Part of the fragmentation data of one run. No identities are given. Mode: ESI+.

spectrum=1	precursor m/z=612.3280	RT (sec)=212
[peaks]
m/z 441.1547; i 340
m/z 379.1901; i 267
m/z 361.1715; i 214
m/z 317.1112; i 176
m/z 307.1710; i 210
m/z 301.1811; i 179
m/z 295.0997; i 164
m/z 284.1722; i 355
m/z 283.1695; i 1000
m/z 267.1525; i 145
m/z 201.0859; i 145
m/z 150.0746; i 240
m/z 133.0493; i 260
m/z 107.0501; i 615

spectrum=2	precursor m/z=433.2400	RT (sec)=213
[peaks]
m/z 379.1924; i 136
m/z 362.1744; i 120
m/z 361.1824; i 229
m/z 350.1786; i 103
m/z 349.1804; i 184
m/z 308.1731; i 258
m/z 307.1685; i 1000
m/z 213.1260; i 130
m/z 188.1116; i 89
m/z 187.1116; i 233
m/z 149.0602; i 117
m/z 145.0644; i 115
m/z 131.0484; i 237
m/z 107.0496; i 454

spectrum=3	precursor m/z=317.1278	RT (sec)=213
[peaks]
m/z 291.0391; i 183
m/z 265.1754; i 132
m/z 260.7166; i 99
m/z 260.0974; i 99
m/z 249.0804; i 125
m/z 231.0652; i 114
m/z 215.1061; i 99
m/z 150.0621; i 348
m/z 149.0580; i 1000
m/z 128.9953; i 121
m/z 109.0299; i 110
m/z 107.0499; i 190
m/z 105.0322; i 238
m/z 98.9752; i 132

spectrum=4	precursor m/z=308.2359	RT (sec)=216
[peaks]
m/z 306.1716; i 263
m/z 291.2097; i 274
m/z 290.2110; i 379
m/z 281.1868; i 274
m/z 251.0451; i 284
m/z 247.0795; i 305
m/z 247.0541; i 295
m/z 228.0616; i 284
m/z 192.1391; i 432
m/z 192.1015; i 263
m/z 153.0686; i 274
m/z 136.0759; i 369
m/z 123.0660; i 379
m/z 122.0589; i 1000

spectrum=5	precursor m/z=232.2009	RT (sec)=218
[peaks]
m/z 214.1796; i 103
m/z 202.1049; i 76
m/z 197.0120; i 100
m/z 184.1204; i 82
m/z 184.0988; i 157
m/z 179.0009; i 115
m/z 172.1427; i 76
m/z 171.1372; i 296
m/z 154.0369; i 76
m/z 125.0560; i 76
m/z 107.0922; i 115
m/z 106.0865; i 1000
m/z 105.0346; i 151
m/z 88.0801; i 85

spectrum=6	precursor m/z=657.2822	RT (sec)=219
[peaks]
m/z 405.1702; i 124
m/z 371.2220; i 93
m/z 344.1002; i 102
m/z 343.1030; i 402
m/z 339.1543; i 138
m/z 325.0860; i 96
m/z 321.1487; i 153
m/z 301.0896; i 93
m/z 283.0819; i 93
m/z 199.0591; i 127
m/z 182.0532; i 522
m/z 181.0493; i 1000
m/z 133.0682; i 93
m/z 107.0497; i 122

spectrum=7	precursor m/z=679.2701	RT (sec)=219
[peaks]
m/z 628.6358; i 62
m/z 524.9058; i 81
m/z 406.0781; i 62
m/z 375.1704; i 74
m/z 367.1454; i 103
m/z 366.1378; i 274
m/z 365.1842; i 191
m/z 365.1368; i 1000
m/z 338.1040; i 277
m/z 337.1052; i 363
m/z 335.1889; i 81
m/z 191.1089; i 64
m/z 190.0870; i 62
m/z 181.0601; i 69

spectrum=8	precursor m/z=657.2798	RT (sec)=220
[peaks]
m/z 415.1371; i 134
m/z 344.1054; i 122
m/z 343.1036; i 569
m/z 340.1553; i 112
m/z 339.1642; i 106
m/z 321.1442; i 125
m/z 297.1478; i 166
m/z 272.1719; i 119
m/z 221.1312; i 150
m/z 217.0992; i 103
m/z 200.0664; i 128
m/z 181.0498; i 1000
m/z 167.0703; i 109
m/z 133.0669; i 256

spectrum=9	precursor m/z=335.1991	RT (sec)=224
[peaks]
m/z 333.2021; i 652
m/z 316.1614; i 522
m/z 313.2074; i 543
m/z 312.6782; i 522
m/z 270.7012; i 522
m/z 237.1398; i 543
m/z 175.0620; i 565
m/z 151.0998; i 609
m/z 150.0639; i 1000
m/z 149.0615; i 892
m/z 139.1129; i 522
m/z 133.0988; i 522
m/z 106.0322; i 718
m/z 105.0305; i 587

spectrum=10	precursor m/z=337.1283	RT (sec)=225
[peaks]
m/z 335.2151; i 168
m/z 335.1831; i 1000
m/z 320.2221; i 113
m/z 319.6744; i 113
m/z 291.1521; i 143
m/z 290.1386; i 133
m/z 281.1935; i 113
m/z 277.0414; i 123
m/z 267.1700; i 118
m/z 255.7736; i 133
m/z 245.1048; i 113
m/z 182.0247; i 108
m/z 161.0943; i 113
m/z 141.1227; i 143

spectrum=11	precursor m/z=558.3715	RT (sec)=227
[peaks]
m/z 543.3478; i 186
m/z 542.3233; i 251
m/z 541.3207; i 688
m/z 524.3135; i 668
m/z 523.3109; i 984
m/z 348.1974; i 166
m/z 303.1832; i 221
m/z 265.1633; i 176
m/z 259.1503; i 186
m/z 217.1556; i 216
m/z 216.1305; i 291
m/z 215.1282; i 1000
m/z 125.0951; i 286
m/z 107.0884; i 226

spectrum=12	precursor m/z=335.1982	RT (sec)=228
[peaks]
m/z 333.1621; i 348
m/z 311.0315; i 304
m/z 277.1375; i 261
m/z 273.1339; i 272
m/z 231.1194; i 261
m/z 207.1130; i 261
m/z 191.0640; i 294
m/z 175.1541; i 294
m/z 161.0968; i 283
m/z 150.0628; i 1000
m/z 149.0601; i 413
m/z 129.0336; i 250
m/z 106.0383; i 261
m/z 105.0313; i 348

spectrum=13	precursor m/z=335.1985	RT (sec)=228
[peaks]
m/z 333.1973; i 462
m/z 333.1294; i 312
m/z 322.3282; i 312
m/z 320.1438; i 337
m/z 295.6919; i 375
m/z 289.0999; i 312
m/z 260.1292; i 325
m/z 193.1971; i 300
m/z 189.1342; i 312
m/z 164.0756; i 300
m/z 151.0680; i 350
m/z 150.0637; i 1000
m/z 149.0602; i 800
m/z 105.0701; i 300

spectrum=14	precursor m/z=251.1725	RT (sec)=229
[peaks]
m/z 249.1440; i 1000
m/z 249.1116; i 908
m/z 233.1513; i 685
m/z 228.1097; i 519
m/z 219.1017; i 463
m/z 201.1027; i 444
m/z 193.1225; i 426
m/z 190.0677; i 444
m/z 186.1384; i 463
m/z 151.1095; i 426
m/z 151.0387; i 407
m/z 135.0764; i 407
m/z 117.0701; i 426
m/z 105.0370; i 815

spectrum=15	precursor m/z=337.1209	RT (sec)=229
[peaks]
m/z 335.2244; i 442
m/z 335.1837; i 1000
m/z 321.2076; i 231
m/z 296.1982; i 231
m/z 288.1778; i 231
m/z 285.1414; i 269
m/z 251.1240; i 231
m/z 243.0827; i 279
m/z 223.0838; i 240
m/z 217.0816; i 240
m/z 187.0428; i 231
m/z 184.0907; i 240
m/z 155.1097; i 269
m/z 131.0674; i 250

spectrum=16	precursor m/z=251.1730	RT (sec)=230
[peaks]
m/z 249.1486; i 1000
m/z 243.0890; i 393
m/z 234.1514; i 357
m/z 223.1048; i 411
m/z 223.0454; i 357
m/z 207.1761; i 357
m/z 194.0909; i 428
m/z 180.1120; i 482
m/z 166.0887; i 393
m/z 164.0757; i 482
m/z 161.0414; i 393
m/z 160.9881; i 357
m/z 153.0564; i 357
m/z 96.9412; i 500

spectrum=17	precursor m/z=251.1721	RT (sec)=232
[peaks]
m/z 249.1495; i 1000
m/z 241.0782; i 511
m/z 234.1672; i 469
m/z 233.0641; i 551
m/z 210.0765; i 551
m/z 209.0662; i 490
m/z 207.0988; i 408
m/z 202.0286; i 469
m/z 191.1109; i 531
m/z 189.1124; i 469
m/z 148.0700; i 490
m/z 141.0898; i 429
m/z 136.0719; i 449
m/z 129.0720; i 429

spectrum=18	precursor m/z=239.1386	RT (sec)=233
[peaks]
m/z 237.1092; i 24
m/z 193.1197; i 25
m/z 192.9706; i 29
m/z 181.1433; i 29
m/z 177.0220; i 35
m/z 168.0829; i 34
m/z 165.1700; i 23
m/z 164.0778; i 180
m/z 163.0750; i 1000
m/z 141.0874; i 25
m/z 119.0880; i 23
m/z 109.1035; i 23
m/z 106.0383; i 105
m/z 105.0336; i 424

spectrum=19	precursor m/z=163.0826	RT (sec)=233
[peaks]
m/z 161.0968; i 42
m/z 152.0814; i 49
m/z 143.0733; i 45
m/z 139.9819; i 42
m/z 137.0546; i 51
m/z 133.0643; i 47
m/z 127.0941; i 38
m/z 107.0834; i 38
m/z 106.0368; i 244
m/z 105.0335; i 1000
m/z 103.0541; i 45
m/z 100.9917; i 47

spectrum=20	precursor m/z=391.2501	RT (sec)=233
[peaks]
m/z 374.2245; i 177
m/z 373.2228; i 1000
m/z 356.2219; i 189
m/z 355.2102; i 265
m/z 319.2267; i 151
m/z 258.1002; i 185
m/z 245.1375; i 311
m/z 243.1881; i 118
m/z 232.1210; i 130
m/z 227.1332; i 130
m/z 219.1429; i 118
m/z 217.1441; i 227
m/z 189.1087; i 147
m/z 171.0966; i 219

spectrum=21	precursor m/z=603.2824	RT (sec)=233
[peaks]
m/z 600.5460; i 36
m/z 484.0576; i 38
m/z 469.1484; i 35
m/z 459.1894; i 35
m/z 444.2311; i 38
m/z 410.2313; i 40
m/z 367.1038; i 38
m/z 366.1389; i 210
m/z 365.1895; i 70
m/z 365.1343; i 1000
m/z 262.1163; i 47
m/z 261.1095; i 186
m/z 237.1306; i 35
m/z 155.1072; i 39

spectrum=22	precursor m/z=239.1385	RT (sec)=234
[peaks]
m/z 201.9297; i 17
m/z 201.0660; i 15
m/z 196.1330; i 20
m/z 176.0551; i 18
m/z 165.0822; i 23
m/z 164.0793; i 137
m/z 163.0759; i 1000
m/z 151.1120; i 19
m/z 145.0671; i 16
m/z 138.1275; i 16
m/z 135.1157; i 16
m/z 106.0369; i 42
m/z 105.0340; i 610
m/z 85.9289; i 15

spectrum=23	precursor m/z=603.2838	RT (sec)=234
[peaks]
m/z 587.2471; i 41
m/z 478.1400; i 42
m/z 367.1543; i 41
m/z 366.1387; i 246
m/z 365.1358; i 1000
m/z 361.1496; i 39
m/z 346.1698; i 44
m/z 341.6899; i 45
m/z 278.1479; i 41
m/z 261.1093; i 224
m/z 189.0413; i 41
m/z 149.0587; i 39
m/z 133.0799; i 42
m/z 105.0354; i 39

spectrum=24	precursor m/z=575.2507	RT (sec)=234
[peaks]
m/z 415.8195; i 48
m/z 365.1376; i 107
m/z 351.2004; i 54
m/z 339.2283; i 43
m/z 338.1054; i 178
m/z 337.1043; i 1000
m/z 333.1949; i 47
m/z 312.1617; i 41
m/z 286.0924; i 41
m/z 261.1087; i 266
m/z 171.0473; i 50
m/z 152.1427; i 48
m/z 99.0470; i 40
m/z 95.0496; i 40

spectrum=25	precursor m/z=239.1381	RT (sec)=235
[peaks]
m/z 205.1234; i 59
m/z 200.0692; i 59
m/z 181.0764; i 62
m/z 164.0774; i 198
m/z 163.8312; i 62
m/z 163.0754; i 1000
m/z 153.0932; i 65
m/z 145.0612; i 62
m/z 141.0566; i 71
m/z 129.0539; i 74
m/z 106.0388; i 108
m/z 105.0322; i 558
m/z 101.0596; i 127
m/z 92.0536; i 54

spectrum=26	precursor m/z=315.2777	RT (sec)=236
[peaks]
m/z 313.1622; i 31
m/z 270.1256; i 23
m/z 263.0973; i 23
m/z 227.0148; i 23
m/z 214.2085; i 25
m/z 213.2043; i 192
m/z 212.2009; i 1000
m/z 191.0695; i 24
m/z 185.0387; i 27
m/z 177.0854; i 23
m/z 157.0745; i 25
m/z 150.0630; i 52
m/z 149.0594; i 427
m/z 105.0339; i 113

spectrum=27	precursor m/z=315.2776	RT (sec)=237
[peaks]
m/z 224.0678; i 27
m/z 214.2047; i 47
m/z 213.2038; i 130
m/z 212.2015; i 1000
m/z 211.0139; i 27
m/z 196.1069; i 27
m/z 194.1267; i 28
m/z 167.1047; i 26
m/z 166.0578; i 27
m/z 155.1146; i 26
m/z 149.0596; i 806
m/z 119.0163; i 27
m/z 107.0850; i 26
m/z 105.0339; i 86

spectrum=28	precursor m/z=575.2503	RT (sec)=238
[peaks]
m/z 544.2069; i 44
m/z 453.0832; i 41
m/z 435.0307; i 42
m/z 393.1177; i 41
m/z 371.0839; i 42
m/z 358.0785; i 108
m/z 340.0726; i 100
m/z 338.1059; i 240
m/z 337.1045; i 1000
m/z 262.1147; i 94
m/z 261.1096; i 520
m/z 197.0119; i 49
m/z 163.0788; i 39
m/z 127.1143; i 47

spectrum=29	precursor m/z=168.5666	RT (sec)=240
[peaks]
m/z 157.0514; i 889
m/z 153.0903; i 344
m/z 144.9630; i 273
m/z 135.0802; i 313
m/z 127.0717; i 252
m/z 126.9686; i 252
m/z 125.0950; i 919
m/z 120.0575; i 252
m/z 111.0431; i 727
m/z 107.0851; i 1000
m/z 105.0639; i 242
m/z 105.0323; i 939
m/z 99.0430; i 657
m/z 97.0664; i 283

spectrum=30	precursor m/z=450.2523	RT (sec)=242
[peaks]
m/z 447.2322; i 72
m/z 435.2082; i 62
m/z 434.2095; i 465
m/z 433.2072; i 1000
m/z 390.3315; i 52
m/z 389.1794; i 118
m/z 386.7574; i 62
m/z 244.1190; i 54
m/z 190.1033; i 64
m/z 189.0520; i 70
m/z 155.0683; i 190
m/z 146.0422; i 52
m/z 125.0626; i 50
m/z 111.0430; i 88

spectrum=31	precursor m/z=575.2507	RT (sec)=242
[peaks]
m/z 358.0800; i 69
m/z 342.2081; i 37
m/z 340.0701; i 86
m/z 338.1093; i 139
m/z 337.2043; i 39
m/z 337.1040; i 1000
m/z 262.1124; i 49
m/z 261.1082; i 273
m/z 255.1507; i 36
m/z 215.0194; i 39
m/z 197.0145; i 53
m/z 196.0066; i 37
m/z 151.9857; i 43
m/z 150.9848; i 40

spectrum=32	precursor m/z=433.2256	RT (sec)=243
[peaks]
m/z 413.2114; i 689
m/z 390.1889; i 689
m/z 389.1889; i 771
m/z 317.8782; i 475
m/z 312.6606; i 459
m/z 261.1279; i 639
m/z 258.1033; i 525
m/z 217.1086; i 623
m/z 215.1259; i 541
m/z 199.0974; i 541
m/z 155.0704; i 918
m/z 139.0777; i 574
m/z 111.0436; i 1000
m/z 95.0875; i 525

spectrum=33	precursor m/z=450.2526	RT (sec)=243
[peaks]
m/z 434.2096; i 174
m/z 433.2069; i 1000
m/z 431.1911; i 148
m/z 430.2894; i 74
m/z 413.2166; i 79
m/z 309.1697; i 103
m/z 199.0862; i 82
m/z 156.0719; i 95
m/z 155.0712; i 148
m/z 128.0643; i 79
m/z 127.0739; i 95
m/z 121.0399; i 71
m/z 111.0431; i 95
m/z 100.0408; i 74

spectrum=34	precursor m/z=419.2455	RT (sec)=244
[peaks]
m/z 402.2203; i 320
m/z 401.2167; i 1000
m/z 387.2347; i 98
m/z 384.2137; i 131
m/z 383.2121; i 373
m/z 245.1387; i 508
m/z 231.1221; i 442
m/z 228.1348; i 126
m/z 227.1281; i 505
m/z 217.1459; i 87
m/z 214.1167; i 98
m/z 213.1111; i 508
m/z 167.0739; i 78
m/z 125.0938; i 83

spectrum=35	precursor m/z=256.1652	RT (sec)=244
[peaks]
m/z 239.1271; i 90
m/z 206.0887; i 18
m/z 197.0840; i 35
m/z 197.0133; i 21
m/z 179.0021; i 24
m/z 165.0769; i 16
m/z 164.0777; i 107
m/z 163.0757; i 1000
m/z 160.9907; i 19
m/z 154.0740; i 17
m/z 117.0910; i 101
m/z 117.0009; i 14
m/z 106.0376; i 45
m/z 105.0335; i 199

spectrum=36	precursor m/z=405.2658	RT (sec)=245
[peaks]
m/z 388.2439; i 244
m/z 387.2361; i 1000
m/z 370.2332; i 105
m/z 369.2302; i 300
m/z 313.1996; i 156
m/z 246.1464; i 113
m/z 245.1394; i 745
m/z 227.1265; i 170
m/z 219.1547; i 85
m/z 218.1481; i 173
m/z 217.1445; i 649
m/z 189.1128; i 306
m/z 171.1006; i 147
m/z 143.1082; i 105

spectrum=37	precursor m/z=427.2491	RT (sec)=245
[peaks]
m/z 410.2151; i 853
m/z 395.2887; i 756
m/z 329.0631; i 585
m/z 310.1415; i 609
m/z 296.0955; i 1000
m/z 278.1280; i 609
m/z 245.9647; i 561
m/z 243.1632; i 561
m/z 183.1073; i 585
m/z 169.0819; i 561
m/z 141.9601; i 683
m/z 137.0639; i 707
m/z 105.0293; i 585
m/z 99.0806; i 609

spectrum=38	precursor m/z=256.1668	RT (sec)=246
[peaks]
m/z 239.1333; i 88
m/z 233.0973; i 46
m/z 201.0885; i 54
m/z 197.0854; i 48
m/z 190.0814; i 48
m/z 178.1002; i 50
m/z 164.0801; i 217
m/z 163.1125; i 54
m/z 163.0757; i 1000
m/z 135.1357; i 46
m/z 117.0913; i 165
m/z 106.0396; i 106
m/z 105.0337; i 310
m/z 93.0693; i 48

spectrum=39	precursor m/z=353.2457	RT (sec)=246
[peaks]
m/z 351.2112; i 889
m/z 349.2283; i 852
m/z 334.2481; i 815
m/z 325.1221; i 1000
m/z 297.8772; i 889
m/z 271.1691; i 778
m/z 261.1082; i 926
m/z 183.0266; i 815
m/z 151.0931; i 815
m/z 135.0787; i 815
m/z 123.0452; i 963
m/z 119.0858; i 963
m/z 109.0277; i 815
m/z 95.0864; i 889

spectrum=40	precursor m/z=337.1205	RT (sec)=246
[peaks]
m/z 335.2159; i 1000
m/z 335.1712; i 426
m/z 320.1581; i 426
m/z 295.1828; i 426
m/z 295.0496; i 426
m/z 268.1003; i 445
m/z 234.0068; i 463
m/z 229.0896; i 519
m/z 220.1389; i 426
m/z 177.9703; i 426
m/z 163.0815; i 445
m/z 150.9849; i 500
m/z 135.0417; i 407
m/z 109.1046; i 407

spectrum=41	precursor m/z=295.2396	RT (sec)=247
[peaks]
m/z 293.2083; i 159
m/z 278.2205; i 182
m/z 277.2164; i 1000
m/z 259.2058; i 149
m/z 257.2424; i 172
m/z 179.1416; i 176
m/z 171.1049; i 142
m/z 163.1114; i 169
m/z 151.1108; i 196
m/z 139.1108; i 196
m/z 121.1028; i 142
m/z 113.0931; i 135
m/z 107.0858; i 155
m/z 99.0811; i 172

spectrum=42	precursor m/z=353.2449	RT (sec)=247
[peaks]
m/z 351.2163; i 1000
m/z 345.1568; i 286
m/z 337.1832; i 276
m/z 335.1683; i 219
m/z 311.0559; i 238
m/z 277.1407; i 238
m/z 263.0232; i 248
m/z 167.0842; i 229
m/z 147.1182; i 219
m/z 141.1298; i 324
m/z 139.1129; i 238
m/z 131.0855; i 210
m/z 121.1037; i 248
m/z 104.1062; i 238

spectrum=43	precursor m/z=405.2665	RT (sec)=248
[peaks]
m/z 388.2430; i 272
m/z 387.2381; i 1000
m/z 369.2274; i 316
m/z 313.2012; i 55
m/z 245.1392; i 289
m/z 228.1295; i 72
m/z 227.1280; i 218
m/z 218.1477; i 60
m/z 217.1430; i 230
m/z 189.1130; i 111
m/z 171.1036; i 73
m/z 125.0959; i 94
m/z 107.0839; i 57
m/z 97.0997; i 56

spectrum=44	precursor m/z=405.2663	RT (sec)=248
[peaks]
m/z 388.2403; i 217
m/z 387.2380; i 1000
m/z 370.2334; i 51
m/z 369.2254; i 241
m/z 246.1434; i 57
m/z 245.1388; i 362
m/z 228.1325; i 55
m/z 227.1285; i 219
m/z 217.1428; i 224
m/z 199.1303; i 51
m/z 189.1097; i 94
m/z 181.0496; i 65
m/z 172.1024; i 57
m/z 171.1009; i 110

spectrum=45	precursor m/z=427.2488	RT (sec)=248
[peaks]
m/z 425.2547; i 1000
m/z 425.2193; i 500
m/z 407.1723; i 307
m/z 395.2668; i 375
m/z 387.2051; i 352
m/z 338.1487; i 318
m/z 267.1212; i 387
m/z 225.1226; i 330
m/z 209.1552; i 477
m/z 164.9834; i 307
m/z 147.0434; i 318
m/z 135.1156; i 307
m/z 119.0857; i 352
m/z 109.1004; i 330

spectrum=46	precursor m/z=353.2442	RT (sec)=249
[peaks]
m/z 351.2148; i 1000
m/z 339.0011; i 415
m/z 321.1798; i 461
m/z 283.1606; i 400
m/z 243.1074; i 338
m/z 231.0987; i 338
m/z 223.1461; i 400
m/z 222.0960; i 354
m/z 211.9189; i 323
m/z 197.0797; i 323
m/z 190.0622; i 323
m/z 185.0522; i 384
m/z 175.1145; i 538
m/z 122.0679; i 323

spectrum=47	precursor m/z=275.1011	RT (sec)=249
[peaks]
m/z 271.1135; i 889
m/z 257.2519; i 815
m/z 254.1292; i 889
m/z 241.0750; i 815
m/z 239.1618; i 852
m/z 227.1318; i 778
m/z 221.1519; i 778
m/z 220.1920; i 778
m/z 200.1170; i 778
m/z 187.1108; i 926
m/z 170.9666; i 1000
m/z 165.0652; i 852
m/z 132.9038; i 741
m/z 99.0787; i 741

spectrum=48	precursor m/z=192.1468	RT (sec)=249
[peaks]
m/z 185.1009; i 134
m/z 165.0908; i 102
m/z 161.0943; i 124
m/z 154.0739; i 118
m/z 153.0170; i 108
m/z 142.0810; i 102
m/z 138.9910; i 124
m/z 135.1180; i 215
m/z 125.0337; i 151
m/z 119.0506; i 1000
m/z 115.0567; i 118
m/z 111.9746; i 172
m/z 100.0806; i 161
m/z 91.0549; i 333

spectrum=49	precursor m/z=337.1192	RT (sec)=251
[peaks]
m/z 335.2178; i 1000
m/z 335.1837; i 304
m/z 319.2243; i 316
m/z 301.1768; i 278
m/z 280.0908; i 291
m/z 261.1240; i 392
m/z 259.9783; i 278
m/z 230.1258; i 304
m/z 227.1226; i 304
m/z 199.9453; i 405
m/z 169.1205; i 304
m/z 145.1137; i 304
m/z 143.0970; i 291
m/z 127.0783; i 316

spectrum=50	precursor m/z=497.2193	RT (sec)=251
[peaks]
m/z 437.1728; i 128
m/z 377.0593; i 105
m/z 375.1853; i 105
m/z 357.2245; i 93
m/z 339.1620; i 105
m/z 328.0574; i 86
m/z 263.0649; i 89
m/z 262.1161; i 195
m/z 261.1096; i 1000
m/z 259.0939; i 132
m/z 225.0986; i 86
m/z 210.0831; i 93
m/z 169.0481; i 93
m/z 167.0712; i 113

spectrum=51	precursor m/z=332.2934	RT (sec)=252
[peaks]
m/z 330.2973; i 67
m/z 315.2748; i 97
m/z 314.2711; i 397
m/z 299.0585; i 161
m/z 281.0533; i 144
m/z 247.1100; i 72
m/z 169.1153; i 75
m/z 164.0804; i 67
m/z 150.0621; i 164
m/z 149.0600; i 1000
m/z 142.0855; i 75
m/z 110.9040; i 67
m/z 106.0331; i 64
m/z 105.0331; i 314

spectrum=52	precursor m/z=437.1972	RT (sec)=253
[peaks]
m/z 435.2704; i 327
m/z 435.2317; i 128
m/z 418.2634; i 103
m/z 378.1630; i 167
m/z 377.1572; i 1000
m/z 374.2463; i 96
m/z 295.1497; i 110
m/z 265.1394; i 135
m/z 251.1270; i 128
m/z 246.1392; i 157
m/z 235.1347; i 231
m/z 131.0809; i 160
m/z 117.0765; i 100
m/z 92.0631; i 103

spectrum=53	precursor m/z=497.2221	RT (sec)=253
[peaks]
m/z 494.3208; i 93
m/z 489.2328; i 93
m/z 461.2919; i 126
m/z 441.3482; i 100
m/z 438.1770; i 93
m/z 437.1660; i 130
m/z 308.6864; i 93
m/z 262.1140; i 319
m/z 261.1093; i 855
m/z 260.0966; i 107
m/z 259.0949; i 1000
m/z 149.0634; i 96
m/z 119.0827; i 148
m/z 118.0746; i 96

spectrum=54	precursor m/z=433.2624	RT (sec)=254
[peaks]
m/z 417.2358; i 99
m/z 416.2364; i 189
m/z 415.2333; i 625
m/z 398.2259; i 91
m/z 397.2211; i 238
m/z 246.1421; i 110
m/z 245.1384; i 1000
m/z 235.1370; i 43
m/z 228.1313; i 132
m/z 227.1280; i 676
m/z 189.1127; i 124
m/z 171.1012; i 124
m/z 125.0956; i 46
m/z 97.1027; i 42

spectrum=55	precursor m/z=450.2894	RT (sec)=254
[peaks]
m/z 431.1970; i 59
m/z 416.2340; i 211
m/z 415.2305; i 601
m/z 398.2285; i 55
m/z 397.2216; i 248
m/z 303.0534; i 63
m/z 246.1415; i 189
m/z 245.1383; i 1000
m/z 227.1274; i 394
m/z 190.1334; i 59
m/z 189.1149; i 96
m/z 189.0540; i 128
m/z 171.0982; i 79
m/z 91.0510; i 53

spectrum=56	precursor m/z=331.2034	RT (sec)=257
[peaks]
m/z 331.1993; i 119
m/z 317.7540; i 93
m/z 315.1155; i 123
m/z 233.2247; i 82
m/z 226.2181; i 179
m/z 196.0288; i 86
m/z 193.0947; i 82
m/z 181.1565; i 90
m/z 169.0869; i 90
m/z 150.0615; i 127
m/z 149.0582; i 1000
m/z 145.1018; i 108
m/z 141.0943; i 82
m/z 105.0341; i 287

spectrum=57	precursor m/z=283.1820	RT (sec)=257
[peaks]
m/z 275.1154; i 36
m/z 265.1621; i 57
m/z 240.2300; i 46
m/z 223.1164; i 37
m/z 192.1097; i 34
m/z 190.1289; i 72
m/z 189.1264; i 343
m/z 187.1134; i 41
m/z 163.0660; i 34
m/z 147.0825; i 52
m/z 133.0625; i 68
m/z 117.0700; i 42
m/z 108.0513; i 172
m/z 107.0492; i 1000

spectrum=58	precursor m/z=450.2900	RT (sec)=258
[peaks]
m/z 417.2374; i 45
m/z 416.2337; i 251
m/z 415.2326; i 1000
m/z 398.2207; i 76
m/z 397.2216; i 236
m/z 286.1998; i 39
m/z 246.1413; i 79
m/z 245.1381; i 490
m/z 245.0689; i 64
m/z 228.1315; i 182
m/z 227.1290; i 662
m/z 189.1099; i 80
m/z 171.1039; i 88
m/z 125.0973; i 88

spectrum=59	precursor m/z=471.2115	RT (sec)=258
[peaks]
m/z 456.2285; i 356
m/z 455.2221; i 376
m/z 437.2930; i 287
m/z 263.0754; i 396
m/z 261.1075; i 406
m/z 245.0698; i 753
m/z 227.0580; i 1000
m/z 209.0510; i 366
m/z 191.0377; i 426
m/z 171.0301; i 426
m/z 166.0398; i 277
m/z 152.0837; i 267
m/z 151.1168; i 267
m/z 117.0657; i 267

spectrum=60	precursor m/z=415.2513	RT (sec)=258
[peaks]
m/z 397.2222; i 234
m/z 381.2562; i 105
m/z 361.2380; i 88
m/z 303.0778; i 119
m/z 296.0973; i 88
m/z 261.1095; i 180
m/z 245.1328; i 142
m/z 228.1309; i 258
m/z 227.1273; i 1000
m/z 190.1183; i 163
m/z 189.1131; i 285
m/z 171.1007; i 379
m/z 145.0564; i 88
m/z 125.0953; i 193

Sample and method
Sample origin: Homo sapiens
Instrument: maXis
Material: skin swab
Study: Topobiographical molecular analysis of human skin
